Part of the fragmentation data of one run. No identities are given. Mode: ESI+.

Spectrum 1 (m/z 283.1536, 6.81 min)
strong (>30%): 107.086 113.060 181.086 181.122 205.123 223.133 225.112 265.143
medium (5-30%): 83.086 93.070 109.101 111.044 111.081 119.086 121.101 123.081 125.096 129.055 135.117 137.096 139.039 147.081 153.091 153.128 159.117 161.096 163.112 165.091 177.128 179.107 189.091 195.138 207.102 219.138 247.133 283.154

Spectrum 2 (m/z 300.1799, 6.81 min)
strong (>30%): 223.133 265.144 283.154
medium (5-30%): 107.086 111.081 113.060 123.081 125.096 153.091 165.091 181.086 181.122 205.123 207.102 225.113 247.133
weak (<5%): 83.086 111.044 119.086 121.101 129.055 135.117 137.096 139.039 147.081 153.128 161.096 163.112 177.128 179.107 189.091 195.138 219.138 239.165

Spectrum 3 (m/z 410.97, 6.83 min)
strong (>30%): 188.910 332.952
medium (5-30%): 78.941 79.021 113.060 152.933 163.016 181.026 202.925 410.967
weak (<5%): 87.008 92.956 104.956 105.018 108.961 117.964 127.039 194.943 230.920

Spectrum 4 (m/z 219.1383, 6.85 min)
strong (>30%): 177.091 219.138
medium (5-30%): 121.065 163.076 164.083 191.107
weak (<5%): 131.086 135.044 135.080 149.060 149.096 159.081

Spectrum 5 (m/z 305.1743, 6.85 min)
strong (>30%): 227.143 231.102 287.164 305.174
medium (5-30%): 95.086 107.086 109.065 109.101 119.086 121.101 135.080 137.060 137.096 145.101 151.076 151.112 157.102 159.117 161.096 171.081 171.117 175.075 175.112 185.097 185.133 187.112 189.091 199.112 199.149 203.107 203.144 241.159 245.154 259.169 269.154 287.130

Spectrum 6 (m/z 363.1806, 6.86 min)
strong (>30%): 299.164 327.159 345.170 363.180
medium (5-30%): 81.070 93.070 95.049 95.086 105.070 107.086 109.065 119.086 121.101 123.080 131.086 133.101 135.080 143.086 149.096 157.101 159.118 171.117 173.096 199.112 213.128 229.123 239.143 243.138 257.153 271.169 281.154 285.149 303.159 317.175 345.133 345.210

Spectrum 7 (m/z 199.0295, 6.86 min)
strong (>30%): 106.992 125.003 158.003
medium (5-30%): 97.008 176.013
weak (<5%): 78.997 130.008 148.019

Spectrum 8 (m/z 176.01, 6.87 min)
strong (>30%): 106.992 125.003
medium (5-30%): 97.008 148.019 158.003 166.029 176.014
weak (<5%): 78.997 130.008 138.034

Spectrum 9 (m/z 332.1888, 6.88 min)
strong (>30%): 169.105 248.132
medium (5-30%): 102.091 127.058 167.089 184.116 186.131 198.149 202.126 270.188 296.168
weak (<5%): 93.070 107.086 114.037 133.101 135.117 141.073 150.128 152.144 155.089 157.105 230.121

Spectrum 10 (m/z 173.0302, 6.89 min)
strong (>30%): 122.019 150.014
medium (5-30%): 99.003 132.004
weak (<5%): 97.008 145.035 173.030

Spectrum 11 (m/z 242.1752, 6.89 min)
strong (>30%): 111.044 181.123
medium (5-30%): 95.086 107.086 125.060 135.081 135.117 145.101 153.127 163.112 206.154 224.165 242.173
weak (<5%): 81.070 93.070 109.065 109.101 127.075 139.076 155.107 164.107 208.979 236.975

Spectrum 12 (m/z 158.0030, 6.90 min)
strong (>30%): 97.008 106.992 125.002
medium (5-30%): 78.997
weak (<5%): 130.008 148.018

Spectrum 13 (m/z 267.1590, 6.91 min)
strong (>30%): 151.076 193.086 211.097 249.149 267.159
medium (5-30%): 123.081 181.086 189.128 207.138 231.138
weak (<5%): 81.070 93.070 95.086 99.044 105.070 107.086 109.065 115.039 119.086 125.060 133.101 135.080 135.117 147.080 149.096 161.096 165.091 167.071 171.117 183.102 185.133 203.143

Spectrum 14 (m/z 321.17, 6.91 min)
strong (>30%): 257.154 303.159 321.169
medium (5-30%): 95.049 105.070 107.086 109.065 119.086 121.065 121.101 123.081 131.086 133.101 139.076 145.101 149.096 151.076 157.101 159.081 159.117 161.097 171.117 173.096 173.133 201.091 201.128 203.107 215.143 229.086 229.159 239.143 243.138 261.149 275.164 285.149 289.107

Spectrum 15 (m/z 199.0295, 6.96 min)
strong (>30%): 106.992 125.003 158.003
medium (5-30%): 97.008 176.013
weak (<5%): 78.997 130.008 148.019

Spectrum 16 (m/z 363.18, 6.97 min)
strong (>30%): 345.170 363.179
medium (5-30%): 93.070 95.049 95.086 105.070 107.086 109.065 109.101 119.086 121.101 123.081 131.085 133.101 135.081 143.086 145.101 147.080 157.101 159.117 161.097 171.117 173.096 187.112 225.128 229.123 239.143 257.154 271.169 281.154 285.149 299.164 303.159 317.175 327.159 345.132

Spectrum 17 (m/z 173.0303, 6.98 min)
strong (>30%): 122.019 150.014
medium (5-30%): 99.003 132.004
weak (<5%): 97.008 145.035 173.030

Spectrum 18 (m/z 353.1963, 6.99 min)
strong (>30%): 111.081 139.076 157.086
medium (5-30%): 81.070 83.049 93.070 95.049 95.086 97.065 99.044 105.070 107.086 109.065 109.101 119.086 121.065 123.081 125.060 133.101 135.080 145.101 147.080 147.117 149.097 151.076 165.091 201.128 207.138 243.137 289.144 289.179 317.175 321.131 335.150 335.182 353.197

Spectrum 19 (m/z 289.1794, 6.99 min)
strong (>30%): 205.123
medium (5-30%): 135.081 145.101 175.002 187.112 219.138 271.108 271.169 289.180
weak (<5%): 109.065 119.086 147.081 159.117 161.096 163.112 175.112 185.133 201.128 203.143 229.158 231.138 243.099 243.174 266.117

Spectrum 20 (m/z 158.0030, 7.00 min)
strong (>30%): 97.008 106.992 125.002
medium (5-30%): 78.997
weak (<5%): 130.008 148.018

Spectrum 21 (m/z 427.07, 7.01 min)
strong (>30%): 79.054 81.070 83.049 91.054 93.070 95.049 95.086 99.044 105.070 107.049 107.085 109.065 109.101 115.039 119.086 121.065 121.101 123.044 125.096 127.039 131.086 133.102 135.081 141.055 145.101 147.081 149.097 151.076 157.102 159.081 159.117 163.112 165.091 203.107 365.057 409.243

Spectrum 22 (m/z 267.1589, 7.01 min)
strong (>30%): 177.091 179.071
medium (5-30%): 105.070 119.086 123.081 125.060 149.096 151.076 161.060 161.096 180.078 189.128 191.143 193.086 217.122 231.138 235.133 249.149 267.159
weak (<5%): 95.086 97.065 107.086 109.065 121.065 121.101 123.044 133.065 133.101 147.081 165.091 171.117 175.076 175.112 207.102 207.138 211.096

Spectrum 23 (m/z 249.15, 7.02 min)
strong (>30%): 217.123
medium (5-30%): 105.070 119.086 133.065 143.086 145.101 147.081 147.117 161.060 171.117 175.075 175.112 184.969 189.128 219.139 231.138 249.148
weak (<5%): 81.070 93.070 95.049 107.086 109.065 131.086 133.101 157.102 161.096 161.133 162.068 189.091 193.086 199.112 203.107 203.144 207.102 213.128 231.102

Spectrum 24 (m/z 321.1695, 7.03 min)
strong (>30%): 303.159 321.168
medium (5-30%): 95.049 95.086 105.070 107.086 109.065 109.101 119.086 121.101 123.080 133.101 145.101 147.080 149.096 151.076 157.101 159.117 161.096 171.117 173.096 173.132 175.112 187.112 187.148 201.127 215.144 217.123 229.123 229.159 243.139 245.117 257.154 261.148 275.164 285.148

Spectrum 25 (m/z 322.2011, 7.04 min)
strong (>30%): 322.202
medium (5-30%): 121.065 124.076 148.019 304.191
weak (<5%): 81.070 91.054 93.070 95.086 105.070 107.086 109.065 111.081 119.086 121.101 123.080 130.008 133.101 138.091 145.101 147.117 168.102 175.112 177.091 192.138 220.134 222.149 238.143 258.156 286.150 286.181 287.164 290.141 304.160 305.137 305.175

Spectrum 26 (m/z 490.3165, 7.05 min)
strong (>30%): 110.097 472.306 490.317
medium (5-30%): 416.317
weak (<5%): 81.034 81.070 82.065 91.054 93.070 109.065 150.128 444.311 454.296 462.322

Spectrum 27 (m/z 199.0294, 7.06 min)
strong (>30%): 106.992 125.003 158.003
medium (5-30%): 97.008 176.013
weak (<5%): 78.997 130.008 148.019

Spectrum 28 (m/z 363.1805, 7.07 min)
strong (>30%): 299.164 345.171 363.180
medium (5-30%): 81.070 83.049 93.070 95.049 95.086 105.070 107.086 109.065 119.086 121.102 131.086 133.101 145.101 147.081 157.102 159.117 161.097 171.117 173.097 175.112 187.112 197.133 203.107 229.122 239.144 243.139 257.154 271.170 281.154 285.148 303.159 317.176 327.159

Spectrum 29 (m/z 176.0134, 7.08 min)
strong (>30%): 106.992 125.003
medium (5-30%): 97.008 148.019 158.003 166.029 176.014
weak (<5%): 78.997 130.008 138.034 144.044

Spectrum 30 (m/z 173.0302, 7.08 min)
strong (>30%): 122.019 150.014
medium (5-30%): 99.003 132.004
weak (<5%): 97.008 145.035 173.030

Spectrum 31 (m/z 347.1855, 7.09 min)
strong (>30%): 329.175 347.184
medium (5-30%): 81.070 93.070 95.049 95.086 105.070 107.086 119.086 121.065 123.080 131.086 145.102 147.081 157.101 159.117 161.096 171.117 173.097 175.112 197.133 201.129 213.128 227.107 227.143 241.123 241.159 255.138 269.154 283.133 283.169 287.164 301.144 301.180 311.164 329.138

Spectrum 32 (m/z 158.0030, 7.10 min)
strong (>30%): 97.008 106.992 125.002
medium (5-30%): 78.997
weak (<5%): 130.008 148.018

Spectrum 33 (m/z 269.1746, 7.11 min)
strong (>30%): 97.065 107.086 149.096 167.107 193.123 233.154 251.164
medium (5-30%): 81.070 93.070 95.086 99.080 105.070 109.065 109.101 119.086 121.101 123.080 125.060 125.096 133.101 135.081 142.099 145.101 147.118 163.113 173.133 175.112 177.092 191.107 191.143 195.102 207.138 209.116 209.153 236.941 251.127

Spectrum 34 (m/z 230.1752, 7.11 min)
strong (>30%): 170.154 198.149
medium (5-30%): 88.112 111.044
weak (<5%): 85.065 115.075 129.055 152.143 230.173

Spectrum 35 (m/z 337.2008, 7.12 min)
strong (>30%): 97.029 151.076 235.133 337.201
medium (5-30%): 129.055 161.096 175.112 189.128 191.143 207.138 217.123 305.174 319.153 319.190
weak (<5%): 81.070 105.070 107.086 109.065 119.086 121.101 123.080 133.101 145.101 149.096 157.101 171.117 173.133 179.071 179.107 227.143 231.138 245.154 249.112 273.148 287.164 291.159

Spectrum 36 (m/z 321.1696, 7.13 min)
strong (>30%): 303.159 321.169
medium (5-30%): 93.070 95.086 105.070 107.086 109.065 109.101 119.086 121.101 123.081 131.086 133.101 135.081 145.101 149.097 151.076 157.102 159.117 161.096 171.117 173.096 173.132 175.112 177.091 187.112 215.143 219.102 229.159 243.138 245.118 257.154 261.149 275.164 285.149 285.185

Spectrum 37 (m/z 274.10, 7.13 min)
strong (>30%): 166.995 182.990 251.089
medium (5-30%): 168.975 173.006
weak (<5%): 154.996 174.985 190.011 206.006

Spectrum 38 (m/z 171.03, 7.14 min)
strong (>30%): 97.008 120.024 130.008 148.019
medium (5-30%): 78.997
weak (<5%): 102.013

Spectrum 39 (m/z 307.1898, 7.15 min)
strong (>30%): 151.076 207.138
medium (5-30%): 109.065 123.081 189.128 289.179 307.189
weak (<5%): 113.060 119.086 127.075 145.101 163.076 213.128 231.138 233.117 249.149 251.128 271.169

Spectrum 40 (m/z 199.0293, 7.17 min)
strong (>30%): 106.992 125.003 158.003
medium (5-30%): 97.008 176.013
weak (<5%): 78.997 130.008 148.019

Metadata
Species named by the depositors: Pseudonitzschia
MS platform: Q-Exactive
Preparation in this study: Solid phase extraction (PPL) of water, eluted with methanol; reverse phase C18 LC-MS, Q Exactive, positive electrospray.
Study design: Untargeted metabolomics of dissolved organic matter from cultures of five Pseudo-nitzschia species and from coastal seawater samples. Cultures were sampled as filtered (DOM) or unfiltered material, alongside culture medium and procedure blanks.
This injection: setting: coastal seawater site; extract: unfiltered; material: coastal seawater dissolved organic matter
Dataset: Pseudonitzschia Metabolomes
MassIVE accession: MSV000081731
